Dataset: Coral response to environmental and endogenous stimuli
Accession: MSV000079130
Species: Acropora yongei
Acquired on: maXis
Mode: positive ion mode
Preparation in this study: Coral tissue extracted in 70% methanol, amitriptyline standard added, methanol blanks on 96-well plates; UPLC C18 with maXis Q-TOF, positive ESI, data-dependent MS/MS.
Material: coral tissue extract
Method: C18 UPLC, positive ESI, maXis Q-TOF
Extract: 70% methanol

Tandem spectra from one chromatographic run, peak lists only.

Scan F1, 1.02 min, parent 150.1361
93.0665(204) 106.0649(194) 120.0802(521) 120.9435(78) 121.0836(182) 134.0961(916) 135.1038(1000) 136.1079(213)

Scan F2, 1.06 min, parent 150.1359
77.0357(91) 90.9761(71) 107.0778(98) 115.0486(77) 116.9305(80) 117.9269(77) 120.0803(218) 120.9435(90) 121.0849(95) 134.0968(634) 134.1691(43) 134.9379(75) 135.1027(1000) 136.1080(85)

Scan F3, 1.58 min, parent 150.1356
95.0760(177) 106.0642(168) 110.9699(35) 115.0551(107) 116.9269(151) 118.0653(210) 118.9623(101) 119.0730(214) 120.0824(153) 121.0859(81) 134.0952(212) 134.1785(35) 134.9195(46) 134.9426(112) 135.0281(105) 135.1039(1000) 136.1062(245) 136.8846(59) 136.9428(131)

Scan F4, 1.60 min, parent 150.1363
97.0304(72) 105.0590(59) 106.0056(55) 106.0680(90) 116.9304(82) 118.0589(34) 119.0665(86) 120.0791(90) 121.9394(82) 124.9732(107) 134.0948(390) 134.1462(36) 135.0305(90) 135.1036(1000) 135.1739(36) 136.1083(215) 142.9413(67) 142.9889(82)

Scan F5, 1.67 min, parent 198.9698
96.9365(166) 114.9721(157) 115.0041(172) 120.9535(382) 123.9521(152) 134.9406(289) 136.9361(169) 138.9486(292) 139.9498(207) 140.9613(149) 148.9471(146) 150.9137(152) 156.9619(359) 158.9710(437) 159.9694(184) 164.9280(146) 168.9628(224) 174.9738(1000) 176.9265(169) 176.9812(286) 188.9789(166) 194.9767(157)

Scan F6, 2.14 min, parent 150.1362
91.0539(69) 94.0637(107) 104.0150(90) 107.0674(98) 116.9330(84) 118.1192(113) 120.0808(185) 121.0858(99) 122.0183(107) 134.0950(1000) 135.1036(774) 135.9871(36) 136.1044(421) 138.0768(54) 139.1734(31) 144.1500(46) 148.1074(84)

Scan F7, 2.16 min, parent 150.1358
93.0551(73) 105.0671(86) 107.0838(79) 117.0511(63) 119.0664(65) 119.0816(97) 120.0806(110) 122.0162(75) 128.9647(66) 132.0864(39) 134.0974(298) 134.9425(72) 135.1033(1000) 135.9431(73) 136.1056(49) 136.8985(38)

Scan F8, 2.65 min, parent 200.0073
101.9482(377) 114.9459(172) 116.9317(175) 120.9546(163) 122.9490(828) 134.9380(156) 138.9525(433) 139.9543(163) 140.9588(917) 141.9389(160) 141.9556(209) 150.9550(196) 158.9691(1000) 168.9599(147) 169.9444(153) 174.9722(310) 175.9745(181) 176.9781(494) 177.9814(184) 178.9758(172) 194.9096(160) 194.9874(264)

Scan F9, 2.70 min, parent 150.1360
105.0570(87) 106.0630(53) 107.0862(58) 109.0828(73) 116.9329(70) 118.0772(96) 119.0710(101) 120.0799(136) 121.0926(61) 122.0933(78) 130.0384(92) 134.0962(565) 134.1348(117) 134.9450(70) 135.1032(1000) 136.1053(216) 148.1102(67)

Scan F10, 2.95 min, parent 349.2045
125.0577(533) 170.9654(1000) 171.9583(598) 172.8625(533) 182.9755(650) 193.9272(688) 201.9459(676) 202.9937(714) 219.0240(624) 226.8357(688) 233.8979(845) 238.8761(702) 274.8853(702) 278.8724(845) 288.8945(845) 297.0874(519) 299.9069(767) 318.2280(897) 318.8851(494) 326.8832(598) 329.8781(676) 344.8609(714)

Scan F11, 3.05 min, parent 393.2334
139.0069(444) 149.0171(452) 204.9804(331) 221.9287(548) 224.9273(492) 250.1028(347) 255.0305(387) 256.8868(476) 271.9169(1000) 279.9002(524) 281.0968(428) 294.0659(484) 294.8993(444) 300.9485(476) 302.8781(323) 310.3600(419) 310.8931(540) 315.3621(548) 327.1869(314) 327.8928(524) 376.8670(387) 388.8095(516)

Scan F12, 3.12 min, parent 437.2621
187.8150(859) 190.0472(592) 230.9848(620) 241.9123(775) 243.0589(578) 270.9300(760) 283.0890(718) 303.9631(634) 305.8640(606) 308.7493(817) 313.8900(859) 319.1479(549) 326.3846(760) 334.8595(733) 337.8781(1000) 341.3844(789) 353.1891(845) 364.0049(775) 370.7874(915) 373.0211(986) 376.0329(944) 386.2317(606)

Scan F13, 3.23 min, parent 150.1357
91.0521(43) 92.8958(47) 93.0666(38) 100.9608(52) 104.0009(44) 106.0681(66) 107.0752(136) 108.0768(69) 117.9291(37) 118.0673(118) 120.0796(317) 133.0902(47) 134.0952(438) 135.0304(59) 135.1032(1000) 136.1067(97) 136.9730(51) 137.1105(45) 140.9802(38) 148.1138(43)

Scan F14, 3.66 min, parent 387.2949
111.0474(113) 139.0061(127) 167.1074(127) 178.1192(108) 191.1105(132) 197.1330(113) 205.1300(1000) 206.1364(178) 207.1316(127) 221.0472(142) 223.0954(121) 223.1460(144) 255.1005(119) 259.9068(170) 271.1562(113) 275.1591(136) 282.9149(149) 288.8845(231) 295.8947(110) 324.9050(119) 330.9524(136) 335.3537(149)

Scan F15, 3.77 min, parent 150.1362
93.0551(45) 95.0721(60) 103.0532(49) 105.0323(39) 106.0637(92) 107.0675(55) 107.0881(46) 117.0554(39) 118.0674(68) 120.0794(195) 121.0311(63) 121.0837(55) 122.0712(42) 122.0931(59) 123.9628(59) 124.0249(44) 134.0952(734) 134.9379(90) 134.9911(57) 135.1039(1000) 136.1083(152) 137.1081(57)

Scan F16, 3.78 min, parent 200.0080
96.9422(151) 115.9727(154) 122.1041(166) 122.9474(517) 123.9496(178) 131.9698(169) 134.9425(293) 138.9559(139) 139.9554(148) 140.9587(994) 152.9469(148) 154.9074(145) 156.9655(157) 157.0175(178) 158.9685(1000) 159.1168(148) 174.9757(317) 176.9780(390) 177.9733(166) 178.9197(160) 186.9324(178) 196.9933(248)

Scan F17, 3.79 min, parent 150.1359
106.0628(33) 107.0693(45) 115.0508(39) 117.0596(36) 118.0673(41) 120.0798(197) 122.0205(31) 134.0958(462) 135.1037(1000) 136.1076(185)

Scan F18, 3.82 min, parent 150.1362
89.9842(45) 90.9743(45) 91.0578(50) 92.0556(37) 94.0773(46) 100.9368(54) 103.0552(54) 105.0569(46) 107.0696(43) 108.0769(43) 117.0683(45) 118.0653(43) 118.9210(39) 119.0686(38) 120.0804(303) 122.0998(42) 132.0796(31) 134.0960(562) 134.9369(32) 135.1031(1000) 136.1058(168) 140.0083(36)

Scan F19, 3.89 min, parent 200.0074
97.9894(172) 101.9450(148) 112.9556(186) 115.9748(214) 120.9479(283) 122.9469(386) 134.9415(200) 138.9605(214) 139.9489(210) 140.9585(510) 141.9554(176) 144.9229(159) 150.9507(148) 152.9518(155) 156.9600(359) 158.9704(1000) 169.9313(145) 169.9832(183) 174.9742(217) 176.9812(679) 180.9165(172) 194.9893(331)

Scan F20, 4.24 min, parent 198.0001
96.9363(183) 102.9664(159) 118.9297(141) 120.9518(147) 122.9474(468) 124.0804(199) 130.0768(144) 130.9613(144) 134.9394(291) 138.9502(434) 138.9906(128) 139.0211(138) 140.9589(768) 156.9612(1000) 156.9877(165) 157.9634(269) 158.9690(168) 168.9262(141) 174.9746(529) 175.9745(196) 176.9788(447) 193.0331(171)

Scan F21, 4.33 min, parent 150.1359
91.0540(38) 92.9035(33) 97.9501(45) 105.0570(41) 106.0630(80) 108.0822(43) 116.0564(43) 117.0533(33) 120.0806(197) 121.0827(44) 122.0945(63) 134.0967(608) 135.1032(1000) 136.1075(112) 137.1409(31)

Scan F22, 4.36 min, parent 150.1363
105.0711(35) 106.0659(43) 108.0706(31) 119.0761(35) 120.0798(196) 120.1130(46) 121.0807(63) 132.0805(81) 134.0966(456) 135.1040(1000) 136.1064(176)

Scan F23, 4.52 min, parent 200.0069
101.9500(489) 104.9448(156) 116.9780(173) 120.9517(202) 122.9487(691) 123.9510(150) 124.9865(228) 140.9583(667) 141.9532(153) 146.9329(191) 153.9553(165) 156.0664(188) 156.9610(373) 157.9606(173) 158.9685(751) 166.9404(156) 168.9573(168) 170.9603(162) 174.9712(679) 175.9692(272) 176.9832(1000) 194.9886(277)

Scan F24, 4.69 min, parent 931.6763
249.9995(34) 320.2517(36) 337.2474(88) 412.2842(432) 413.2867(95) 414.2918(35) 415.3162(34) 430.2940(563) 431.2964(315) 432.3069(90) 448.3044(640) 449.3044(91) 450.3072(71) 451.2993(36) 465.1844(31) 466.3171(1000) 467.3200(293) 468.3135(62) 488.2929(43) 510.2849(30) 795.3439(33) 918.0035(32)

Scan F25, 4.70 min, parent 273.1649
93.0706(349) 105.0689(346) 107.0843(812) 109.0995(330) 121.0985(330) 131.9934(537) 133.0991(378) 145.1005(321) 147.1130(286) 157.0601(333) 159.1158(305) 170.0483(276) 204.1259(441) 206.1180(416) 213.1291(330) 222.1388(425) 231.1451(683) 235.1289(597) 244.1306(1000) 253.1376(632)

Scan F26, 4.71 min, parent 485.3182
159.1270(154) 169.0868(173) 239.1164(162) 295.1117(154) 336.1834(160) 337.2531(777) 338.2520(366) 348.6674(154) 349.8799(194) 354.1927(160) 408.0919(170) 412.2860(1000) 413.2880(474) 426.8405(160) 430.2980(592) 430.4087(170) 431.3423(157) 439.7112(157) 448.3068(246) 451.5500(162) 483.2404(191) 485.3187(160)

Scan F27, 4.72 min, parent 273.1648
95.0846(591) 109.1161(538) 115.0830(583) 117.9962(773) 132.0020(492) 136.0085(720) 167.1488(477) 171.0827(500) 181.0399(523) 192.9438(553) 202.2177(523) 204.1220(492) 211.9458(599) 213.1354(485) 222.1337(530) 223.0947(545) 235.1276(1000) 243.1214(538) 244.1344(515) 249.0594(485) 264.0853(515) 265.0726(500)

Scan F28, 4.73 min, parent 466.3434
147.1177(156) 158.0796(342) 159.1190(227) 197.1326(175) 209.1336(267) 211.1442(156) 213.1639(356) 227.1447(389) 227.1803(494) 229.1542(258) 231.1766(204) 238.1411(156) 241.1970(157) 264.1684(173) 295.2407(245) 319.2447(396) 320.2432(191) 337.2546(1000) 338.2568(238) 339.2621(177) 412.2853(834) 413.2912(308)

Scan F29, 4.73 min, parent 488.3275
97.0757(476) 182.0914(456) 188.0121(437) 192.8870(456) 195.0490(650) 210.1307(592) 256.0399(524) 259.0613(534) 266.8387(485) 291.9004(476) 323.8845(466) 346.9198(573) 347.8806(437) 353.2463(427) 374.8195(476) 395.3564(466) 398.8583(495) 413.2640(1000) 429.1757(631) 432.1369(466) 466.3619(553) 470.2859(456)

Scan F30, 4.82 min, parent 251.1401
97.9933(125) 121.0274(1000) 133.9618(121) 149.0597(457) 155.8923(130) 157.0175(144) 158.9712(141) 159.0741(135) 163.0800(118) 164.9252(151) 173.9290(151) 179.9140(183) 182.9458(123) 185.8863(153) 191.9451(144) 194.9317(132) 198.9192(135) 212.9363(144) 216.9365(197) 217.0374(118) 233.2225(130) 234.9389(130)

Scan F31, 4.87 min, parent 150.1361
105.0529(33) 106.0625(52) 108.0832(35) 118.0651(56) 120.0796(294) 134.0958(458) 135.1034(1000) 136.1077(123) 136.1313(32)

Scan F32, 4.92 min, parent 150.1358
91.0544(43) 93.0676(34) 103.0491(38) 105.0713(81) 106.0649(47) 107.0688(41) 108.0800(54) 116.9355(44) 117.0578(34) 118.0741(46) 120.0799(283) 121.0817(100) 132.0798(85) 133.0833(34) 134.0958(860) 135.1039(1000) 136.1070(164) 148.1114(48)

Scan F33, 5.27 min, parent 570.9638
88.0278(172) 115.0723(118) 143.0889(151) 169.1229(139) 245.0491(141) 245.1208(136) 264.1143(120) 316.9282(1000) 317.9292(202) 318.9260(786) 318.9707(132) 321.0926(160) 334.9389(325) 336.9367(151) 337.0925(127) 337.9499(129) 338.9842(141) 415.1578(139) 459.8981(177) 504.9443(151) 507.7701(132) 568.3883(115)

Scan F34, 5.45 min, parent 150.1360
103.0525(34) 105.0541(40) 107.0715(57) 108.0814(33) 117.0618(32) 120.0806(172) 122.0984(33) 134.0955(408) 135.1039(1000) 136.1069(172)

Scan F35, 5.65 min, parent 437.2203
111.1147(716) 169.0506(1000) 186.9655(666) 209.0815(852) 226.9621(691) 235.1295(691) 259.1187(617) 261.1859(728) 265.1019(630) 269.1157(852) 275.1598(604) 299.8936(666) 302.8580(642) 303.3430(666) 303.8806(679) 327.9153(666) 328.8998(630) 348.1772(642) 375.2161(642) 377.2195(630) 396.8770(642) 435.2521(704)

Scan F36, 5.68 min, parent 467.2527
134.1047(554) 137.0523(783) 161.1265(554) 177.0876(696) 215.0979(685) 237.1046(533) 273.9128(750) 274.8491(685) 289.1249(619) 307.1360(674) 307.2302(663) 315.2351(706) 329.1556(598) 333.0558(1000) 335.2131(728) 345.0643(608) 364.3774(587) 370.8738(598) 377.2692(641) 434.7503(554) 464.2528(685) 465.2790(533)

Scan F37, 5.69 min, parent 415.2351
107.9591(159) 111.0455(151) 118.0806(161) 119.0848(1000) 119.1057(164) 120.0895(156) 121.0641(148) 121.0939(182) 129.0598(194) 135.0800(394) 139.0752(159) 239.0887(153) 245.1271(128) 256.9351(166) 288.9154(174) 302.1136(143) 302.8855(146) 303.1100(146) 320.9144(135) 334.8673(156) 371.1943(135) 406.8747(166)

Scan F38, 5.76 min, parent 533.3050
153.0481(754) 182.1208(675) 233.1045(844) 249.1601(597) 313.8591(792) 335.1808(714) 337.1915(1000) 344.8763(702) 347.8988(896) 357.1671(767) 359.2788(662) 372.8875(637) 382.8607(767) 391.1765(727) 394.8418(597) 414.3719(767) 435.8635(754) 455.1436(714) 473.2444(740) 492.8408(610) 514.6733(831) 531.3354(597)

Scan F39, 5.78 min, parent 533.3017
135.0006(769) 183.0620(784) 189.1680(708) 221.1146(754) 263.1290(908) 268.0980(893) 279.1488(815) 312.1303(939) 322.1172(923) 330.9893(692) 333.1363(862) 349.1918(692) 370.8380(939) 389.1873(708) 397.8609(784) 397.9403(784) 399.1163(1000) 421.2549(769) 429.0392(738) 444.1210(708) 473.2417(939) 475.2440(784)

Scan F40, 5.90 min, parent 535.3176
165.0585(907) 176.1516(693) 236.9671(760) 315.1861(680) 335.1953(827) 347.2214(813) 361.1937(680) 374.2451(707) 383.1488(813) 389.1400(933) 389.3560(693) 391.1960(707) 402.2274(680) 410.8749(707) 418.0910(787) 423.2873(800) 432.8234(720) 435.2406(760) 439.0814(680) 445.1868(773) 452.0746(893) 484.3416(1000)

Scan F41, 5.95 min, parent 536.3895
104.1071(1000) 132.1011(264) 133.0994(229) 181.0825(229) 229.1676(194) 237.1107(245) 249.1722(187) 252.1403(222) 297.0084(257) 303.2315(187) 331.1154(226) 367.1998(202) 371.3587(226) 379.2121(187) 405.3941(214) 409.1857(249) 437.2050(191) 449.7454(210) 451.9850(183) 452.2728(206) 480.8170(191) 505.2569(222)

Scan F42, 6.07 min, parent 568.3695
98.9869(126) 101.0629(165) 104.1069(425) 179.1062(124) 184.0733(1000) 197.0829(115) 217.0786(109) 217.1314(162) 254.1068(120) 258.1038(182) 305.2486(109) 307.1606(105) 313.0764(113) 321.2102(145) 321.2423(105) 375.2388(105) 376.8443(120) 411.1812(147) 461.8548(126) 551.3480(113) 566.3450(111) 568.3753(132)

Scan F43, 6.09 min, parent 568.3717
104.1073(351) 123.0848(108) 145.1076(105) 153.0602(96) 166.0596(90) 169.0867(101) 184.0731(1000) 185.0760(178) 215.1827(90) 220.9457(90) 268.0748(103) 312.2108(110) 323.1606(110) 325.0991(105) 385.2823(96) 387.2967(90) 444.8589(103) 488.8409(90) 503.8000(92) 549.3763(138) 550.3308(96) 565.2940(92)

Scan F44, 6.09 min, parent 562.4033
104.1056(918) 105.1076(376) 124.0494(365) 132.1008(1000) 147.9357(335) 179.0609(406) 179.1036(400) 204.0414(294) 234.1358(365) 302.9407(306) 303.2040(324) 333.2412(406) 359.1123(359) 392.3380(488) 407.1635(330) 451.4989(418) 469.3009(276) 470.1981(282) 489.1666(312) 503.6079(341) 507.4965(294) 527.2916(294)

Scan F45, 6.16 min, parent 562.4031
104.1061(1000) 132.1028(811) 133.1018(353) 171.0618(199) 177.0931(178) 194.1186(168) 219.1420(178) 222.1218(185) 233.1073(196) 235.0988(210) 249.1568(189) 266.1396(217) 314.1656(203) 325.2643(224) 366.1578(203) 377.0067(224) 379.8871(175) 419.8954(210) 421.1933(182) 427.3380(178) 545.3723(171) 560.2834(168)

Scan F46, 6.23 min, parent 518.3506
104.1083(273) 150.1345(166) 178.1008(135) 220.9900(135) 245.0240(130) 265.1404(155) 267.1209(132) 280.1269(127) 287.1965(141) 309.0993(180) 313.2728(206) 314.1584(149) 319.1873(127) 329.1376(138) 330.8585(132) 363.1742(180) 404.8976(132) 432.3345(141) 459.0830(127) 459.2457(1000) 461.2475(144) 462.3167(130)

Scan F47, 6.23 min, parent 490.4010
104.1055(1000) 107.0820(129) 132.1034(227) 132.1254(158) 133.1063(133) 178.1066(115) 179.0582(102) 207.1375(110) 213.1410(121) 217.9444(94) 220.9357(165) 312.1228(102) 313.2675(179) 319.1767(119) 338.8778(117) 374.4488(94) 377.2228(112) 379.2278(96) 383.2106(98) 400.8830(108) 402.1711(96) 403.2726(106)

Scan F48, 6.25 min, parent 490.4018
104.1067(1000) 105.1119(100) 107.9630(112) 132.1012(354) 132.1168(124) 132.9019(104) 134.1160(104) 179.1059(122) 200.0637(136) 233.1433(110) 252.1396(179) 271.8315(98) 319.1371(102) 337.0663(102) 348.9268(134) 383.1712(108) 390.1566(155) 391.2502(112) 401.2610(116) 403.2928(114) 406.8657(130) 457.2975(116)

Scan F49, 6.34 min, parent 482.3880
54.9620(216) 104.1061(914) 105.1103(155) 125.0000(296) 125.0200(202) 163.0675(163) 184.0729(1000) 187.0225(136) 222.1218(152) 227.1778(139) 231.0367(152) 273.8966(136) 279.1487(130) 335.2243(139) 356.8759(130) 360.8382(150) 365.2064(144) 407.3284(163) 419.2188(172) 422.2151(139) 439.2147(147) 464.3519(133)

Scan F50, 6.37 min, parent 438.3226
137.1318(181) 155.0100(246) 173.0827(152) 181.0829(140) 197.0078(183) 241.0810(143) 254.1135(183) 262.1905(183) 262.9225(140) 265.9939(149) 266.2846(1000) 267.2871(212) 269.1386(158) 284.3321(201) 313.2143(152) 338.9151(166) 340.3161(158) 348.8462(152) 364.0174(143) 390.2168(195) 402.8546(146) 436.2464(152)

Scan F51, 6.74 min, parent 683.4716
107.9637(695) 149.1274(622) 195.0968(463) 243.1411(659) 282.2408(476) 350.9096(586) 357.1631(598) 383.2126(561) 406.8844(1000) 407.3663(476) 411.2195(488) 440.3225(512) 451.3362(537) 491.3679(598) 502.7982(524) 551.2419(488) 573.1789(476) 595.0389(561) 600.8935(524) 601.0643(610) 626.3801(476) 672.7638(671)

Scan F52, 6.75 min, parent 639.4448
107.9720(1000) 122.0652(778) 168.9866(722) 185.0715(500) 233.1175(833) 240.1279(778) 248.1317(806) 291.2249(695) 298.9305(625) 302.1772(611) 315.8979(736) 338.8905(625) 357.2421(500) 374.1658(542) 413.1791(916) 430.8358(556) 437.1794(695) 447.2696(764) 452.2372(542) 502.1563(680) 579.1024(542) 593.3314(806)

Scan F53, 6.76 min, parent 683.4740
107.9717(697) 179.0453(758) 191.0478(545) 194.0524(773) 247.1976(545) 346.8381(697) 363.1825(545) 383.2192(606) 399.3472(743) 415.8643(591) 427.2276(803) 439.9579(561) 447.1125(697) 478.9828(621) 496.7810(667) 503.0373(636) 507.2329(591) 515.7849(712) 602.8154(652) 627.1006(1000) 680.4910(561) 681.3235(697)

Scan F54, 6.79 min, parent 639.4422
119.0839(695) 123.0429(709) 135.0005(986) 249.1504(625) 279.1585(625) 286.2019(848) 295.1595(778) 305.2765(820) 308.2673(931) 309.1590(723) 316.1335(1000) 323.8731(667) 333.2013(611) 339.1638(639) 361.1973(584) 371.1558(681) 390.8416(584) 414.8456(570) 469.3010(806) 505.5661(723) 557.7957(709) 584.7310(750)

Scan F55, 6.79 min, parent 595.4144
104.1065(1000) 132.9893(583) 165.0814(500) 177.0904(656) 240.9231(448) 265.1470(583) 290.2632(490) 310.8795(531) 317.1108(479) 330.9021(573) 333.2340(479) 351.2063(521) 364.1383(552) 379.1931(521) 385.2550(583) 391.8691(458) 393.2729(469) 413.1489(500) 414.2783(646) 419.1901(583) 421.2422(583) 577.1234(500)

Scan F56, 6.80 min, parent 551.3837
153.0923(967) 167.1025(742) 205.1574(903) 221.1144(839) 240.9324(806) 253.1401(694) 270.3098(726) 270.8518(742) 294.1278(822) 295.1800(919) 300.8867(822) 302.9235(952) 337.2313(903) 379.2124(967) 381.3547(1000) 420.9318(726) 451.9939(903) 473.3365(839) 477.1196(774) 478.0678(839) 487.2846(710) 543.3755(919)

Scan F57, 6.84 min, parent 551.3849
171.0670(850) 186.0900(808) 199.0856(713) 207.1147(891) 220.9339(658) 253.0989(1000) 264.1563(836) 270.3116(644) 276.1143(589) 307.2408(658) 364.2940(589) 365.3090(589) 373.8907(795) 374.9690(699) 379.1659(603) 391.2941(740) 395.4862(699) 431.2677(617) 466.2793(562) 516.7789(685) 531.3577(754) 549.3578(630)

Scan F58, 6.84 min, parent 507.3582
111.0496(855) 121.0991(826) 129.0484(1000) 153.1268(797) 191.0639(957) 194.9319(899) 196.1034(841) 263.1707(696) 303.1590(826) 308.2009(899) 319.1885(957) 367.2133(754) 369.1609(696) 393.1979(783) 398.8177(768) 419.1575(681) 419.8871(696) 420.8420(754) 430.3424(725) 440.7967(971) 448.4088(739) 487.3505(914)

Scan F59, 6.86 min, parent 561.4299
135.0561(1000) 233.0649(720) 237.1111(764) 251.1273(735) 251.1714(617) 265.1051(735) 288.9272(632) 293.1322(706) 319.8779(764) 335.2499(926) 342.0178(750) 371.8542(823) 391.2039(764) 399.3150(853) 402.8263(647) 405.2305(809) 464.3478(647) 467.7936(677) 476.3421(661) 494.2819(970) 522.0179(691) 558.3508(779)

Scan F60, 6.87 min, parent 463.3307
125.0222(617) 130.9933(741) 167.0717(642) 176.1278(1000) 183.0996(654) 208.2448(543) 215.9250(630) 223.0929(704) 237.0978(605) 278.1488(568) 306.2198(556) 317.2174(580) 324.8661(568) 330.8914(556) 331.2173(580) 340.9072(864) 345.2459(568) 348.8236(803) 373.1410(605) 415.6732(568) 435.1451(717) 447.3267(778)

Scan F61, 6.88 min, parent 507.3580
135.1185(576) 141.0537(555) 191.1054(495) 220.9016(454) 220.9430(475) 227.1269(505) 235.0959(525) 235.1264(1000) 288.9134(545) 288.9358(606) 304.9118(565) 305.2142(697) 314.9106(747) 319.8708(626) 337.2060(505) 349.1768(515) 365.8763(586) 370.2365(555) 371.1638(464) 379.8641(505) 396.8452(545) 505.2766(636)

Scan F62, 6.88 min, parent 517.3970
104.1066(760) 107.9645(827) 128.9514(520) 184.0137(1000) 206.9574(574) 227.2259(507) 245.0992(467) 316.8560(707) 324.1814(614) 333.1616(507) 334.8639(547) 365.2408(760) 371.9733(814) 403.8736(920) 419.2720(614) 449.3580(520) 456.1418(920) 479.2394(680) 499.2144(600) 505.8037(494) 515.3326(880) 515.4004(533)

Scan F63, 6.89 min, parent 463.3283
127.0353(1000) 158.9665(775) 175.1098(747) 178.0559(690) 180.0772(549) 207.1550(930) 263.1967(775) 308.8513(662) 315.2603(732) 323.1467(760) 337.1570(873) 342.9055(718) 347.2123(732) 351.2439(606) 366.1656(634) 384.1584(563) 401.1625(873) 403.2819(760) 405.3063(563) 445.3381(690) 461.2695(775) 461.3313(775)
